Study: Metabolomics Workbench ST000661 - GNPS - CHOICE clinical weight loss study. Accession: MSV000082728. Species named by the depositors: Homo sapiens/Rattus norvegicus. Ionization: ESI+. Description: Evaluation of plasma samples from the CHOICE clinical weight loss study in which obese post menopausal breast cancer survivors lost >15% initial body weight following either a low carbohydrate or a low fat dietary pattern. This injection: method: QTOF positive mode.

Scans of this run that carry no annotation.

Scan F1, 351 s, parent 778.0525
86.095 <165> 124.999 <523> 184.074 <10000> 185.076 <625> 502.335 <145> 595.477 <472> 744.559 <1981> 756.550 <4482> 757.549 <355> 758.543 <355>

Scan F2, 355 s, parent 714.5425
184.073 <1729> 573.487 <10000> 693.009 <586> 693.053 <293> 714.537 <7441>

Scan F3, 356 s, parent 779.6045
146.982 <889> 184.073 <4276> 185.077 <480> 574.490 <1302> 595.468 <1297> 596.470 <9459> 719.460 <727> 720.463 <10000> 777.070 <762>

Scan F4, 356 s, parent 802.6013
146.982 <281> 184.073 <2495> 219.173 <378> 220.178 <194> 597.486 <333> 603.531 <138> 619.468 <3695> 742.190 <134> 743.459 <3956> 744.551 <10000> 800.019 <189>

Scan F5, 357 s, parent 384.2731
86.097 <197> 118.921 <431> 136.930 <291> 162.946 <4014> 180.963 <286> 184.071 <283> 222.017 <854> 262.254 <1482> 264.266 <346> 369.285 <204> 375.269 <3013> 375.297 <257> 381.174 <441> 384.272 <10000>

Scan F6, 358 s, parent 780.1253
184.073 <10000> 528.506 <981> 547.304 <998> 552.346 <752> 622.481 <1065> 695.464 <844> 720.473 <1288> 748.561 <876> 752.563 <585> 754.514 <879> 754.545 <6174> 755.543 <2785> 760.210 <2059> 778.161 <893>

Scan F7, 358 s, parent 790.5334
184.073 <2012> 369.352 <209> 649.503 <116> 731.468 <208> 732.552 <10000>

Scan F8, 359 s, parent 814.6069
86.097 <147> 184.073 <2644> 323.269 <131> 421.259 <120> 621.471 <216> 673.511 <574> 673.537 <211> 743.597 <199> 745.474 <239> 754.504 <214> 754.543 <160> 756.551 <10000> 779.557 <426> 804.566 <386>

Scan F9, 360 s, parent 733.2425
86.099 <220> 125.001 <553> 184.074 <10000> 185.077 <465> 476.313 <139> 478.333 <159> 494.321 <141> 730.214 <238> 730.260 <184> 731.225 <295> 731.498 <319>

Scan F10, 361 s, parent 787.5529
162.949 <376> 184.073 <6614> 728.468 <1191> 729.570 <397> 729.596 <3775> 787.555 <10000>

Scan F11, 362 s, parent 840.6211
184.073 <2185> 623.493 <158> 627.523 <119> 627.543 <159> 645.481 <1891> 769.477 <417> 769.504 <132> 781.600 <133> 782.570 <10000> 828.545 <638> 840.618 <2184>

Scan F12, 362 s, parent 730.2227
86.101 <137> 125.001 <356> 166.062 <217> 184.073 <10000> 185.082 <344> 711.577 <197>

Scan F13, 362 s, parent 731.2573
184.073 <10000> 185.078 <1523> 712.587 <560>

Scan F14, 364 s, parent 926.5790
125.001 <499> 166.062 <129> 184.074 <3074> 184.857 <249> 478.325 <139> 496.337 <370> 550.328 <149> 623.495 <128> 732.552 <10000> 806.566 <3081> 828.571 <177> 844.524 <113> 926.580 <1860>

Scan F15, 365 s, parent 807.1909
86.099 <244> 125.001 <536> 184.074 <10000> 185.076 <104> 496.339 <104> 804.006 <342>

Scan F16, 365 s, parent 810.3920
125.001 <322> 184.073 <10000> 185.077 <3318> 186.078 <2581> 187.081 <453> 806.567 <490> 807.570 <383> 808.036 <353>

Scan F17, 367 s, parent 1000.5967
184.073 <1033> 806.568 <10000> 1000.597 <2078>

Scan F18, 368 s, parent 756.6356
86.098 <123> 125.001 <270> 184.074 <10000> 185.078 <504> 738.612 <155> 754.155 <261> 754.206 <105>

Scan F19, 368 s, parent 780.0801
184.075 <10000> 185.073 <627> 721.470 <353> 758.213 <725> 758.556 <3037> 758.593 <1903> 759.576 <7935> 759.637 <181> 760.577 <4128>

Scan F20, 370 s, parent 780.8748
125.000 <1491> 146.983 <1075> 184.074 <10000> 185.076 <305> 465.239 <530> 496.340 <1081> 502.326 <934> 575.499 <2812> 597.484 <6996> 721.476 <9165> 758.562 <5070> 759.563 <1632> 760.568 <901>

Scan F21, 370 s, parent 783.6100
86.098 <333> 125.000 <878> 166.062 <163> 184.074 <10000> 184.855 <325> 184.969 <154> 185.076 <3574> 496.338 <190> 497.341 <236> 527.333 <106> 781.088 <1343>

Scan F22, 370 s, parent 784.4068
86.099 <161> 125.000 <438> 184.074 <10000> 185.076 <2836> 186.078 <958> 782.088 <511>

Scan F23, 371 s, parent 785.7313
125.001 <406> 184.074 <10000> 185.077 <4242> 186.078 <3270> 187.081 <412> 783.090 <755>

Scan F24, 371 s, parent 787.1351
61.089 <167> 86.097 <132> 87.101 <133> 124.997 <279> 125.004 <239> 127.006 <161> 184.073 <10000> 185.078 <5634> 186.079 <4296> 187.082 <974> 785.582 <2567>

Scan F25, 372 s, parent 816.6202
184.073 <2194> 758.566 <10000> 816.623 <837>

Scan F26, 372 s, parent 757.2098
125.002 <324> 184.073 <10000>

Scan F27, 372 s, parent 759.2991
86.099 <255> 125.001 <503> 184.074 <10000> 185.076 <289> 496.337 <101> 756.156 <152> 757.157 <109>

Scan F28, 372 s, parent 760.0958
86.099 <244> 125.001 <511> 184.074 <10000> 185.077 <1744> 757.165 <296>

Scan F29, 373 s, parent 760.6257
86.099 <252> 125.001 <619> 184.074 <10000> 185.077 <4848> 186.078 <2315> 497.340 <123> 498.344 <122> 758.163 <1079>

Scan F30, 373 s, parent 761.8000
86.099 <184> 125.001 <379> 184.074 <10000> 185.077 <4659> 186.078 <3396> 187.081 <482> 759.163 <594>

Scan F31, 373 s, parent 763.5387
86.101 <1045> 184.074 <10000> 185.076 <5470> 186.078 <5983> 187.081 <2302> 188.080 <488> 622.501 <432> 623.502 <2594>

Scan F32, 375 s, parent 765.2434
282.272 <115> 313.271 <140> 354.280 <135> 623.501 <8125> 624.504 <10000>

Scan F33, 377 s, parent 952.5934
125.000 <183> 184.073 <1810> 522.355 <116> 758.567 <10000> 808.583 <954> 952.595 <1842>

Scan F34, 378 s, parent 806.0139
184.073 <10000> 185.078 <448> 622.477 <735> 622.494 <260> 623.493 <1386> 746.479 <995> 747.523 <948> 747.569 <901> 780.533 <291> 784.566 <1700> 784.595 <2915> 785.552 <729> 785.583 <5856> 786.596 <1265>

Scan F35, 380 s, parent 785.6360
86.098 <305> 125.000 <795> 166.063 <124> 184.073 <10000> 184.855 <178> 185.076 <3697> 503.329 <109> 522.352 <186> 523.358 <244> 602.521 <129> 783.094 <1443>

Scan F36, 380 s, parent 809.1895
86.098 <288> 125.000 <555> 184.073 <10000> 185.075 <185> 522.352 <123> 805.997 <143>

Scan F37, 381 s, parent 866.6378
184.073 <1559> 806.559 <121> 808.510 <101> 808.579 <10000> 830.588 <115>

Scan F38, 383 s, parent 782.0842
124.998 <350> 184.073 <10000> 184.156 <283> 711.452 <1112>

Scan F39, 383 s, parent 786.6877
86.099 <239> 125.000 <572> 184.074 <10000> 185.076 <4911> 186.078 <2312> 784.100 <1342>

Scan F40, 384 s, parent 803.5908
184.073 <7261> 478.271 <1083> 478.328 <6573> 502.332 <3328> 502.354 <1109> 504.343 <4077> 518.284 <1127> 528.346 <10000> 601.514 <2832> 649.523 <1892> 662.421 <850> 675.438 <6801> 690.271 <867> 801.009 <4202>

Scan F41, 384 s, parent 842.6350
184.073 <2051> 782.073 <122> 783.505 <183> 784.584 <10000> 834.617 <115> 842.633 <1959>

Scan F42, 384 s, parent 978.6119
184.074 <1233> 784.583 <10000> 978.614 <1505>

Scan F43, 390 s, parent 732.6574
86.099 <190> 125.000 <414> 184.074 <10000> 185.077 <2631> 714.598 <570> 730.263 <122> 730.291 <293>

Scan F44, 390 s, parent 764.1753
184.096 <3289> 570.529 <3308> 579.534 <10000>

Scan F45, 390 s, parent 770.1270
86.099 <179> 125.001 <299> 125.009 <279> 166.062 <165> 184.073 <10000> 185.076 <1713> 186.078 <559> 478.334 <234> 625.504 <214> 628.538 <268> 767.153 <592>

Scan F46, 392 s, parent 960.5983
184.073 <1754> 625.518 <299> 764.117 <114> 766.574 <10000> 957.576 <153> 960.611 <2423>

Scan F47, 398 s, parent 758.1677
86.099 <176> 125.000 <408> 184.073 <10000> 739.611 <254> 755.222 <110>

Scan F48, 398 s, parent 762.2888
86.098 <257> 125.000 <591> 184.074 <10000> 185.077 <1862> 186.079 <212> 759.168 <218>

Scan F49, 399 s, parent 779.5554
184.073 <196> 419.247 <126> 478.264 <201> 478.326 <1002> 504.344 <1445> 523.313 <195> 577.524 <732> 596.536 <528> 638.431 <155> 651.440 <760> 666.290 <158> 720.532 <818> 739.452 <342> 779.556 <10000>

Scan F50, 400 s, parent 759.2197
86.101 <251> 125.001 <378> 166.061 <189> 184.073 <10000> 185.076 <1115>

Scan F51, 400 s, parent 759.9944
104.106 <132> 125.000 <548> 166.064 <123> 184.073 <10000> 185.076 <1377> 186.078 <579> 741.605 <192> 757.139 <121> 758.124 <121> 758.159 <743>

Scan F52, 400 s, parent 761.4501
86.099 <235> 125.000 <553> 184.073 <10000> 185.076 <2587> 496.339 <109> 497.341 <114> 759.169 <815>

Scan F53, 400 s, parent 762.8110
86.099 <269> 125.000 <619> 184.074 <10000> 185.076 <4934> 186.078 <2467> 497.341 <133> 498.345 <127> 760.172 <1085>

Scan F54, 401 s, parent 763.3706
86.100 <226> 125.000 <568> 184.073 <10000> 185.076 <3722> 186.077 <2159> 760.168 <148>

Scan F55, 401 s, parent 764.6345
184.073 <2555> 185.076 <1230> 186.077 <1314> 187.080 <351> 253.253 <126> 327.288 <127> 340.283 <171> 577.716 <106> 579.532 <10000> 623.498 <168>

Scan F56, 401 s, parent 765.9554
184.073 <2847> 185.075 <937> 186.078 <1266> 186.907 <133> 187.078 <743> 328.293 <132> 341.293 <180> 579.533 <1932> 580.535 <10000> 624.500 <202> 624.551 <122> 625.514 <243> 706.544 <194>

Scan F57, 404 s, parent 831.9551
125.001 <639> 184.073 <10000> 185.073 <803> 648.571 <1212> 673.519 <593> 772.505 <476> 772.559 <1271> 773.570 <794> 773.625 <477> 786.618 <1336> 810.601 <1627> 811.607 <1818> 820.604 <1909> 820.630 <491>

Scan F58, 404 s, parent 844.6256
184.073 <3386> 785.542 <169> 786.599 <10000> 844.622 <8882>

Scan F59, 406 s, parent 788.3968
125.001 <449> 184.074 <10000> 185.077 <2333> 186.078 <691> 786.109 <375> 786.596 <889>

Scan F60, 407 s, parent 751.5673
184.072 <970> 203.179 <686> 269.233 <731> 361.274 <8145> 362.277 <10000> 387.288 <1774> 388.295 <1501> 390.277 <6552> 391.278 <4372> 391.314 <776> 484.279 <863> 610.525 <5812> 733.536 <966> 749.154 <781>

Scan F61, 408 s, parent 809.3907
125.002 <293> 184.072 <10000> 604.550 <169> 626.513 <505> 750.509 <301> 788.605 <520> 791.627 <347> 807.068 <156>

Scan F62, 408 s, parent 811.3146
86.098 <237> 125.000 <494> 184.074 <10000> 185.076 <681> 808.032 <214> 809.033 <296>

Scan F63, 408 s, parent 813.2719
86.098 <242> 125.000 <540> 184.073 <10000> 185.076 <2878> 186.078 <1112> 502.332 <150> 810.040 <163> 811.598 <300>

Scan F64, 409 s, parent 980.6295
184.074 <1108> 786.598 <10000> 980.627 <2040>

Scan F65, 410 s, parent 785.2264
125.000 <454> 166.068 <262> 184.073 <10000> 184.858 <207> 185.079 <345> 577.510 <549>

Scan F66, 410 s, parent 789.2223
86.098 <213> 125.001 <650> 184.074 <10000> 185.077 <2862> 186.079 <1179> 786.116 <170> 787.595 <483>

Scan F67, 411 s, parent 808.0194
184.075 <10000> 185.071 <2328> 625.524 <317> 749.507 <347> 786.588 <1067> 786.630 <711> 787.593 <4474> 787.624 <2848> 788.579 <1068>

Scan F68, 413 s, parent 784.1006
86.099 <138> 125.000 <424> 166.063 <110> 184.073 <10000> 185.076 <669> 774.602 <667> 781.594 <306>

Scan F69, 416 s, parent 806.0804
125.001 <75> 184.073 <1499> 185.079 <76> 502.325 <1483> 503.340 <302> 506.361 <227> 506.388 <505> 530.366 <388> 603.528 <165> 604.534 <662> 663.948 <520> 747.611 <368> 803.531 <668> 806.072 <10000>

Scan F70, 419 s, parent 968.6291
184.073 <1116> 774.597 <10000> 968.621 <2374>

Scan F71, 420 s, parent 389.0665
116.969 <3809> 134.979 <688> 152.988 <247> 195.036 <10000> 329.004 <181> 371.055 <2108>

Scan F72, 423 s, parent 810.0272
125.001 <332> 184.074 <10000> 626.501 <269> 750.514 <550> 785.598 <211> 791.657 <217> 800.591 <274> 807.068 <214>

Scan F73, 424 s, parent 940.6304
184.073 <1207> 744.223 <116> 746.605 <10000> 858.586 <182> 858.613 <207> 940.630 <2620>

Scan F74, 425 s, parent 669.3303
252.269 <544> 264.269 <10000> 270.275 <1098> 282.277 <1152> 282.297 <665> 666.935 <511> 669.330 <4497>

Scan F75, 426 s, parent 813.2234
86.100 <229> 125.001 <459> 184.074 <10000> 185.075 <364> 810.021 <180> 810.058 <332>

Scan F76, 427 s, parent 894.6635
184.072 <1188> 492.372 <152> 797.582 <107> 797.615 <538> 835.549 <1013> 836.609 <10000>

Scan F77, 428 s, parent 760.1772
86.098 <220> 125.001 <491> 184.073 <10000> 741.625 <434> 757.215 <174> 757.241 <162>

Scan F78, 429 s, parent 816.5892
146.983 <90> 184.073 <1036> 185.076 <290> 186.078 <183> 187.081 <80> 307.296 <57> 631.570 <97> 633.523 <310> 675.545 <60> 757.510 <1154> 758.569 <422> 760.591 <282> 795.601 <52> 816.597 <10000>

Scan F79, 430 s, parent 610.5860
59.063 <673> 93.074 <430> 149.130 <408> 264.272 <1086> 311.257 <688> 312.259 <1743> 313.262 <591> 337.274 <1432> 338.284 <1537> 339.273 <1846> 575.491 <10000> 575.532 <1202> 592.565 <542> 610.582 <5562>

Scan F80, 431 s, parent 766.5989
184.074 <10000> 185.078 <3806> 186.076 <2580> 187.080 <865> 187.097 <298> 339.295 <802> 579.527 <1098> 580.548 <524> 581.539 <4712> 581.590 <350> 625.530 <1270> 625.558 <3200> 625.586 <181> 707.574 <386>

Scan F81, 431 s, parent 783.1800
184.072 <10000> 214.188 <921> 385.302 <4941> 386.280 <4329> 722.536 <1692>

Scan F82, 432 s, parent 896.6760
184.074 <1759> 838.628 <10000> 896.674 <1786>

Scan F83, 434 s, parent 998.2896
184.073 <3535> 266.997 <378> 281.049 <820> 297.104 <355> 341.014 <1200> 355.072 <3005> 371.102 <2230> 429.087 <2119> 429.116 <560> 445.120 <2131> 503.101 <1198> 838.623 <2812> 963.268 <1118> 998.280 <10000>

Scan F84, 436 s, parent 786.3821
86.099 <160> 125.001 <450> 184.074 <10000> 185.076 <1046> 579.534 <755> 767.637 <241> 768.644 <356> 784.159 <146>

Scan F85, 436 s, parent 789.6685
86.099 <196> 125.001 <487> 184.074 <10000> 185.076 <2662> 525.373 <144> 787.109 <954>

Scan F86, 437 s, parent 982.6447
184.073 <1143> 788.614 <10000> 982.644 <1902>

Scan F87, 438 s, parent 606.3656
215.143 <1523> 223.052 <3759> 224.055 <2012> 271.205 <2912> 272.209 <4095> 279.115 <10000> 280.118 <8473> 297.125 <1780> 335.177 <5748> 336.180 <7735> 343.087 <1330> 494.193 <1878> 550.255 <2985> 604.393 <1298>

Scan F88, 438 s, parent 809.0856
184.073 <8646> 294.314 <801> 312.318 <1651> 361.270 <2663> 361.288 <1332> 392.290 <1388> 585.574 <1131> 624.566 <1168> 625.569 <6342> 625.602 <877> 749.509 <1279> 749.557 <10000> 749.584 <639>

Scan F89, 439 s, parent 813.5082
125.000 <303> 184.074 <10000> 185.077 <2492> 186.078 <712> 794.672 <145> 795.667 <346> 811.087 <231> 811.132 <140>

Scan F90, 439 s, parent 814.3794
125.000 <357> 184.074 <10000> 185.077 <815> 186.077 <378> 811.091 <204> 812.022 <247> 812.071 <356>

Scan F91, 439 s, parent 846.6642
184.073 <4095> 786.130 <119> 788.614 <10000>
